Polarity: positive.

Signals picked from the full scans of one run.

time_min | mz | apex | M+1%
0.11 | 112.953 | 1.0e1 | -
0.12 | 186.956 | 3.4e1 | -
0.14 | 115.962 | 1.2e1 | -
0.14 | 128.947 | 3.6e1 | -
0.14 | 114.972 | 1.0e1 | -
0.16 | 142.961 | 1.3e1 | -
0.19 | 154.959 | 9.1e0 | -
0.19 | 146.932 | 8.1e0 | -
0.21 | 114.072 | 8.3e0 | -
0.22 | 114.971 | 1.4e1 | -
0.25 | 130.003 | 8.1e0 | -
0.26 | 186.951 | 2.3e1 | -
0.31 | 118.941 | 9.1e0 | -
0.31 | 115.960 | 7.1e0 | -
0.33 | 145.931 | 2.5e1 | -
0.38 | 107.951 | 9.4e0 | -
0.40 | 128.948 | 3.3e1 | -
0.41 | 139.025 | 8.8e0 | -
0.42 | 142.956 | 1.0e1 | -
0.46 | 135.943 | 1.4e1 | -
0.47 | 139.963 | 1.2e1 | -
0.47 | 117.937 | 2.2e1 | -
0.50 | 142.961 | 1.2e1 | -
0.51 | 179.070 | 8.2e0 | -
0.52 | 145.926 | 2.5e1 | -
0.52 | 135.945 | 1.1e1 | -
0.53 | 258.878 | 1.6e1 | -
0.53 | 114.965 | 1.5e1 | -
0.54 | 186.957 | 2.7e1 | -
0.55 | 128.952 | 3.9e1 | -
0.59 | 112.950 | 7.1e0 | -
0.60 | 145.930 | 3.1e1 | -
0.61 | 142.963 | 1.3e1 | -
0.63 | 143.957 | 1.9e1 | -
0.64 | 241.878 | 7.1e0 | -
0.65 | 130.967 | 4.1e1 | -
0.65 | 195.910 | 1.1e1 | -
0.66 | 186.949 | 2.3e1 | -
0.68 | 146.161 | 2.8e1 | -
0.70 | 270.944 | 6.1e1 | -
0.70 | 557.846 | 5.6e1 | -
0.70 | 441.867 | 5.2e1 | -
0.70 | 475.772 | 4.3e1 | -
0.70 | 450.890 | 3.5e1 | -
0.70 | 483.844 | 3.1e1 | -
0.70 | 497.906 | 2.9e1 | -
0.70 | 115.988 | 2.3e1 | -
0.70 | 265.927 | 2.3e1 | -
0.70 | 105.002 | 1.9e1 | -
0.71 | 700.776 | 6.1e1 | -
0.71 | 674.803 | 5.1e1 | -
0.71 | 300.900 | 4.8e1 | -
0.71 | 482.848 | 2.9e1 | -
0.71 | 529.857 | 2.5e1 | -
0.71 | 130.020 | 2.2e1 | -
0.71 | 186.958 | 2.0e1 | -
0.71 | 312.884 | 9.1e0 | -
0.71 | 816.748 | 9.1e0 | -
0.72 | 117.944 | 2.3e1 | -
0.72 | 116.985 | 2.2e1 | -
0.72 | 713.760 | 1.6e1 | 56
0.73 | 244.866 | 6.0e1 | -
0.74 | 149.956 | 2.1e1 | -
0.77 | 360.825 | 4.5e1 | -
0.78 | 798.604 | 3.8e1 | -
0.79 | 1209.403 | 4.9e1 | -
0.79 | 1217.395 | 4.1e1 | -
0.79 | 871.559 | 2.8e1 | -
0.79 | 1076.458 | 5.3e1 | -
0.85 | 120.061 | 3.9e1 | -
0.85 | 149.060 | 3.7e1 | -
0.86 | 177.063 | 4.2e1 | -
0.87 | 118.083 | 3.1e1 | -
0.88 | 252.969 | 3.4e1 | -
0.90 | 457.116 | 4.1e1 | -
0.92 | 111.044 | 3.3e1 | -
0.92 | 264.021 | 3.1e1 | -
0.92 | 102.056 | 2.0e1 | -
0.93 | 161.087 | 3.4e1 | -
0.94 | 336.058 | 6.0e1 | -
0.94 | 1227.336 | 4.1e1 | -
0.94 | 120.064 | 2.0e1 | -
0.95 | 109.027 | 4.8e1 | -
0.95 | 696.208 | 4.6e1 | -
0.95 | 115.034 | 2.1e1 | -
0.95 | 305.125 | 1.9e1 | -
0.95 | 133.055 | 1.6e1 | -
0.95 | 106.050 | 1.3e1 | -
0.96 | 836.119 | 3.2e1 | -
0.96 | 708.211 | 2.9e1 | -
0.96 | 775.128 | 3.6e1 | -
0.97 | 859.116 | 6.4e1 | -
0.97 | 275.993 | 4.7e1 | -
0.97 | 837.122 | 4.2e1 | -
0.97 | 673.167 | 3.7e1 | -
0.97 | 777.131 | 3.4e1 | -
0.97 | 414.038 | 2.6e1 | -
0.98 | 219.020 | 1.0e1 | -
0.99 | 210.939 | 2.3e1 | -
0.99 | 501.025 | 2.0e1 | -
